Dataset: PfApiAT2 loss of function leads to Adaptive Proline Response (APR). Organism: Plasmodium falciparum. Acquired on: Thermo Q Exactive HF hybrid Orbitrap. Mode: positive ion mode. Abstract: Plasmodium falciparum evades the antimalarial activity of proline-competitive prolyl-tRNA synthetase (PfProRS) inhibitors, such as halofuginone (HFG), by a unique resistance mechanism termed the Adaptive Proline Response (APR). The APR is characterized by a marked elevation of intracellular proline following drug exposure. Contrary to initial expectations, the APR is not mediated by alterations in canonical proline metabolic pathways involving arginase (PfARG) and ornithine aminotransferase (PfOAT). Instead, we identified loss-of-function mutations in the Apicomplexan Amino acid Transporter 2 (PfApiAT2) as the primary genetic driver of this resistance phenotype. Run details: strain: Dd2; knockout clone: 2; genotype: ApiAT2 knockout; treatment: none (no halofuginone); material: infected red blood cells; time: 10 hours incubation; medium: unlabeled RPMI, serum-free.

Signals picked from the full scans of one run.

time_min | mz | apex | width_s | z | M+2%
1.82 | 259.242 | 3.1e5 | 3 | - | -
1.82 | 381.315 | 3.0e5 | 4 | - | -
1.82 | 625.177 | 3.0e5 | 3 | - | -
1.82 | 586.541 | 3.0e5 | 4 | - | -
1.82 | 247.242 | 2.9e5 | 3 | - | -
1.82 | 437.326 | 2.9e5 | 5 | - | -
1.82 | 163.148 | 2.6e5 | 3 | - | -
1.82 | 173.081 | 2.6e5 | 5 | - | -
1.82 | 359.159 | 2.6e5 | 3 | - | -
1.82 | 381.351 | 2.6e5 | 3 | - | -
1.82 | 665.589 | 2.5e5 | 4 | - | -
1.82 | 627.174 | 2.4e5 | 2 | - | -
1.82 | 660.147 | 2.4e5 | 2 | - | -
1.82 | 665.511 | 4.3e5 | 5 | - | -
1.82 | 418.222 | 3.7e5 | 3 | - | -
1.82 | 431.278 | 3.3e5 | 5 | - | -
1.82 | 270.279 | 2.6e5 | 5 | - | -
1.83 | 457.329 | 1.2e6 | 3 | 1 | -
1.83 | 435.346 | 7.6e5 | 2 | - | -
1.83 | 411.310 | 5.0e5 | 3 | 1 | -
1.83 | 632.452 | 4.8e5 | 3 | 1 | -
1.83 | 676.658 | 4.1e5 | 3 | 1 | -
1.83 | 291.101 | 4.1e5 | 3 | - | -
1.83 | 387.325 | 4.1e5 | 3 | - | -
1.83 | 452.373 | 3.6e5 | 3 | - | -
1.83 | 446.347 | 3.6e5 | 5 | - | -
1.83 | 491.413 | 3.5e5 | 3 | - | -
1.83 | 409.331 | 2.7e5 | 3 | - | -
1.83 | 327.133 | 2.5e5 | 3 | - | -
1.83 | 72.068 | 2.5e5 | 3 | - | -
1.84 | 522.239 | 8.3e5 | 3 | 1 | -
1.84 | 658.648 | 2.6e5 | 2 | - | -
1.84 | 616.175 | 1.2e6 | 4 | 1 | -
1.84 | 760.583 | 5.1e5 | 2 | - | -
1.84 | 788.614 | 3.2e5 | 2 | - | -
1.85 | 203.091 | 1.4e6 | 4 | - | -
1.85 | 674.643 | 7.2e5 | 3 | 1 | -
1.85 | 279.112 | 6.3e5 | 6 | 1 | -
1.85 | 433.195 | 5.5e5 | 5 | - | -
1.85 | 656.633 | 5.0e5 | 3 | 1 | -
1.85 | 446.311 | 4.1e5 | 5 | - | -
1.85 | 423.235 | 3.7e5 | 4 | - | -
1.85 | 484.184 | 2.9e5 | 3 | - | -
1.85 | 654.618 | 2.7e5 | 3 | 1 | -
1.85 | 71.844 | 2.6e5 | 2 | - | -
1.85 | 446.207 | 2.6e5 | 5 | - | -
1.85 | 70.067 | 2.5e5 | 2 | - | -
1.85 | 157.049 | 1.0e6 | 4 | - | -
1.85 | 418.279 | 9.4e5 | 6 | 1 | -
1.85 | 418.176 | 6.8e5 | 5 | 1 | -
1.85 | 329.149 | 5.8e5 | 3 | - | -
1.85 | 672.629 | 5.6e5 | 3 | 1 | -
1.85 | 72.069 | 4.6e5 | 2 | - | -
1.86 | 655.275 | 5.5e5 | 6 | 1 | -
1.86 | 439.230 | 3.5e5 | 4 | - | -
1.86 | 670.610 | 1.4e6 | 3 | 1 | -
1.87 | 668.594 | 1.5e6 | 3 | 1 | -
1.87 | 98.984 | 5.9e5 | 3 | - | -
1.87 | 253.179 | 3.0e5 | 6 | - | -
1.87 | 616.601 | 2.9e5 | 3 | 1 | -
1.87 | 620.597 | 1.7e6 | 3 | 1 | -
1.87 | 597.271 | 1.5e6 | 3 | 1 | 7
1.87 | 602.587 | 1.3e6 | 3 | 1 | 14
1.87 | 211.109 | 1.2e6 | 3 | - | -
1.87 | 644.597 | 8.2e5 | 3 | 1 | -
1.87 | 448.186 | 6.8e5 | 4 | 1 | -
1.87 | 454.173 | 6.6e5 | 6 | 1 | -
1.87 | 434.274 | 5.5e5 | 5 | 1 | -
1.87 | 581.239 | 4.8e5 | 3 | 1 | -
1.87 | 155.047 | 4.7e5 | 3 | - | -
1.87 | 634.612 | 4.2e5 | 3 | 1 | -
1.87 | 626.588 | 4.0e5 | 3 | 1 | -
1.87 | 470.168 | 2.9e5 | 3 | - | -
1.87 | 174.149 | 2.8e5 | 3 | - | -
1.87 | 622.612 | 2.7e5 | 3 | 1 | -
1.88 | 432.191 | 1.8e6 | 5 | - | -
1.88 | 508.208 | 1.5e6 | 4 | - | -
1.88 | 618.581 | 4.0e5 | 3 | 1 | -
1.88 | 657.254 | 3.6e5 | 4 | 1 | -
1.88 | 642.578 | 2.6e5 | 3 | 1 | -
1.88 | 404.264 | 2.5e5 | 5 | - | -
1.89 | 178.086 | 8.6e5 | 3 | 1 | -
1.89 | 210.112 | 5.1e5 | 3 | - | -
1.89 | 716.378 | 2.8e5 | 7 | - | -
1.89 | 600.571 | 2.8e5 | 3 | 1 | -
1.90 | 626.268 | 2.7e5 | 7 | - | -
1.90 | 663.242 | 7.4e5 | 5 | 1 | -
1.90 | 509.211 | 4.8e5 | 4 | - | -
1.91 | 123.081 | 1.0e6 | 8 | - | -
1.91 | 566.550 | 9.7e5 | 2 | 1 | -
1.91 | 510.224 | 6.4e5 | 2 | 1 | -
1.91 | 564.534 | 5.9e5 | 2 | 1 | -
1.91 | 546.524 | 3.8e5 | 2 | 1 | -
1.91 | 548.540 | 2.4e5 | 3 | 1 | -
1.91 | 633.231 | 5.8e5 | 4 | 1 | -
1.92 | 568.566 | 5.7e5 | 3 | 1 | -
1.92 | 519.496 | 2.8e5 | 3 | - | -
1.92 | 269.128 | 1.7e6 | 8 | 1 | -
1.92 | 146.060 | 3.0e5 | 3 | - | -
1.92 | 267.112 | 2.8e5 | 3 | - | -
1.92 | 560.500 | 8.4e5 | 2 | 1 | -
1.92 | 556.441 | 5.1e5 | 2 | - | -
1.92 | 163.075 | 4.5e5 | 3 | - | -
1.93 | 399.250 | 1.5e6 | 2 | 1 | -
1.93 | 540.536 | 1.2e6 | 3 | 1 | -
1.93 | 289.273 | 3.3e5 | 3 | - | -
1.93 | 274.165 | 3.2e5 | 3 | - | -
1.93 | 524.503 | 2.8e5 | 3 | 1 | -
1.93 | 484.163 | 2.5e5 | 5 | - | -
1.93 | 539.523 | 1.5e6 | 2 | - | -
1.93 | 703.706 | 1.1e6 | 3 | 1 | 17
1.93 | 275.258 | 1.0e6 | 2 | 1 | -
1.93 | 536.504 | 8.7e5 | 3 | 1 | -
1.93 | 518.493 | 8.3e5 | 3 | - | -
1.93 | 625.264 | 8.2e5 | 6 | - | -
1.93 | 256.227 | 6.9e5 | 4 | - | -
1.93 | 492.477 | 6.7e5 | 3 | 1 | -
1.93 | 489.234 | 6.2e5 | 5 | 1 | -
1.93 | 299.138 | 6.2e5 | 7 | - | -
1.93 | 375.155 | 5.6e5 | 3 | 1 | -
1.93 | 272.222 | 5.2e5 | 5 | - | -
1.93 | 352.356 | 4.5e5 | 2 | - | -
1.93 | 368.388 | 4.4e5 | 2 | 1 | -
1.93 | 239.127 | 3.8e5 | 2 | - | -
1.93 | 415.210 | 3.7e5 | 2 | - | -
1.93 | 357.143 | 3.1e5 | 3 | - | -
1.93 | 506.493 | 3.0e5 | 3 | 1 | -
1.93 | 164.107 | 2.9e5 | 2 | - | -
1.93 | 558.485 | 2.8e5 | 3 | - | -
1.93 | 512.504 | 2.7e5 | 3 | - | -
1.93 | 388.354 | 2.6e5 | 3 | - | -
1.93 | 136.021 | 2.5e5 | 7 | - | -
1.94 | 510.488 | 5.6e5 | 3 | 1 | -
1.94 | 376.296 | 5.1e5 | 2 | - | -
1.95 | 509.279 | 4.6e5 | 5 | - | -
1.95 | 75.074 | 1.3e6 | 3 | - | -
1.95 | 84.584 | 9.5e5 | 4 | - | -
1.95 | 199.188 | 5.6e5 | 3 | - | -
1.95 | 75.073 | 4.2e5 | 3 | - | -
1.95 | 254.247 | 2.9e5 | 4 | - | -
1.96 | 254.211 | 7.7e5 | 4 | 1 | -
1.96 | 409.174 | 1.2e6 | 3 | 1 | -
1.96 | 75.185 | 5.5e5 | 3 | - | -
1.96 | 674.662 | 4.9e5 | 3 | - | -
1.96 | 724.526 | 3.2e5 | 3 | 1 | -
1.96 | 191.143 | 1.3e6 | 4 | 1 | -
1.96 | 211.169 | 1.3e6 | 4 | 1 | -
1.96 | 163.148 | 6.3e5 | 4 | - | -
1.96 | 221.175 | 4.7e5 | 2 | - | -
1.96 | 303.304 | 3.2e5 | 3 | - | -
1.96 | 84.835 | 2.8e5 | 3 | - | -
1.96 | 561.310 | 2.7e5 | 4 | - | -
1.97 | 245.174 | 9.2e5 | 3 | 1 | -
1.97 | 181.158 | 7.8e5 | 3 | - | -
1.97 | 250.177 | 7.2e5 | 3 | - | -
1.97 | 339.323 | 6.5e5 | 4 | - | -
1.97 | 266.172 | 4.3e5 | 3 | - | -
1.97 | 450.233 | 4.2e5 | 5 | 1 | -
1.97 | 237.184 | 3.7e5 | 5 | - | -
1.97 | 362.302 | 2.7e5 | 3 | - | -
1.97 | 156.138 | 2.5e5 | 3 | - | -
1.97 | 312.325 | 2.1e6 | 3 | 1 | -
1.97 | 193.159 | 1.5e6 | 3 | 1 | -
1.97 | 387.180 | 1.2e6 | 3 | 1 | -
1.97 | 173.132 | 1.2e6 | 3 | 1 | -
1.97 | 673.659 | 1.1e6 | 3 | - | -
1.97 | 175.148 | 6.8e5 | 3 | - | -
1.97 | 325.118 | 6.5e5 | 3 | - | -
1.97 | 324.325 | 6.0e5 | 3 | 1 | -
1.97 | 227.164 | 5.4e5 | 3 | - | -
1.97 | 542.250 | 5.2e5 | 3 | 1 | -
1.97 | 266.211 | 4.0e5 | 2 | - | -
1.97 | 238.216 | 3.9e5 | 2 | - | -
1.97 | 356.279 | 3.9e5 | 4 | - | -
1.97 | 170.154 | 3.8e5 | 4 | - | -
1.97 | 500.179 | 3.6e5 | 3 | - | -
1.97 | 723.659 | 3.3e5 | 3 | - | -
1.97 | 240.232 | 2.9e5 | 4 | - | -
1.97 | 409.161 | 2.7e5 | 3 | - | -
1.98 | 120.056 | 5.7e5 | 2 | - | -
1.98 | 358.308 | 4.9e5 | 3 | 1 | -
1.98 | 647.644 | 1.2e6 | 3 | 1 | 21
1.98 | 217.107 | 5.9e5 | 4 | - | -
1.98 | 671.644 | 3.4e5 | 2 | - | -
1.99 | 478.197 | 1.9e6 | 3 | 1 | -
1.99 | 247.226 | 4.6e5 | 2 | - | -
2.00 | 308.294 | 6.9e5 | 3 | - | -
2.01 | 192.138 | 1.3e6 | 3 | 1 | -
2.01 | 284.294 | 7.0e5 | 2 | 1 | -
2.01 | 198.149 | 3.5e5 | 3 | - | -
2.01 | 287.139 | 3.4e5 | 3 | - | -
2.01 | 336.201 | 3.0e5 | 3 | - | -
2.01 | 347.315 | 2.8e5 | 2 | - | -
2.01 | 331.165 | 2.6e5 | 7 | - | -
2.01 | 216.159 | 2.5e5 | 2 | - | -
2.01 | 212.201 | 1.9e6 | 3 | 1 | -
2.01 | 256.117 | 1.4e6 | 3 | 1 | -
2.01 | 282.279 | 1.3e6 | 3 | 1 | -
2.01 | 224.092 | 1.1e6 | 2 | 1 | -
2.01 | 395.363 | 7.6e5 | 2 | 1 | -
